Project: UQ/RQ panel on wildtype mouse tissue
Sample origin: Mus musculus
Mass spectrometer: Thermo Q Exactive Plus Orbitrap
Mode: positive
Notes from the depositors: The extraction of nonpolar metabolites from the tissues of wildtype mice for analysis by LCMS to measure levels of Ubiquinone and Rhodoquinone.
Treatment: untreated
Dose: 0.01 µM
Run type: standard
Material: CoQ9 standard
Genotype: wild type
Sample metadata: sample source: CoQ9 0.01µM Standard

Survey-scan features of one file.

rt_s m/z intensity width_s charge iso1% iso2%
424 780.6 8.7e3 25 - - -
425 628.5 2.3e4 9 - - -
426 714.7 1.2e4 7 - - -
426 697.7 1.5e4 7 1 62 -
426 622.4 1.0e4 6 - - -
426 844.7 9.5e3 15 - - -
427 657.5 1.5e4 3 - - -
427 659.5 1.5e4 6 - - -
427 656.5 1.0e4 12 - - -
427 639.6 9.7e3 5 - - -
429 717.6 1.1e4 5 - - -
429 668.6 3.8e4 6 - - -
429 661.5 1.2e4 15 - - -
429 641.6 1.0e4 9 - - -
430 662.7 1.3e4 8 - - -
430 743.5 9.3e3 13 - - -
431 614.8 1.4e4 15 - - -
431 639.6 1.2e4 10 - - -
431 610.6 2.6e4 11 1 52 -
431 857.7 1.9e4 8 - - -
431 600.6 1.6e4 15 1 46 30
431 840.7 1.4e4 16 - - -
431 955.7 1.3e4 12 - - -
431 829.6 1.2e4 62 - - -
431 757.6 1.2e4 8 - - -
431 782.7 1.1e4 23 - - -
431 849.6 9.6e3 12 - - -
431 633.6 9.0e3 10 - - -
432 657.5 1.4e4 5 - - -
432 771.6 1.0e4 6 - - -
432 826.6 8.6e3 18 - - -
432 798.7 8.7e3 15 - - -
433 854.6 9.2e3 37 - - -
434 696.7 3.1e4 10 1 49 -
434 659.5 1.5e4 7 - - -
434 714.7 1.4e4 13 - - -
434 682.8 1.4e4 7 - - -
434 975.8 1.2e4 20 - - -
434 970.7 1.0e4 8 - - -
434 815.6 9.6e3 34 - - -
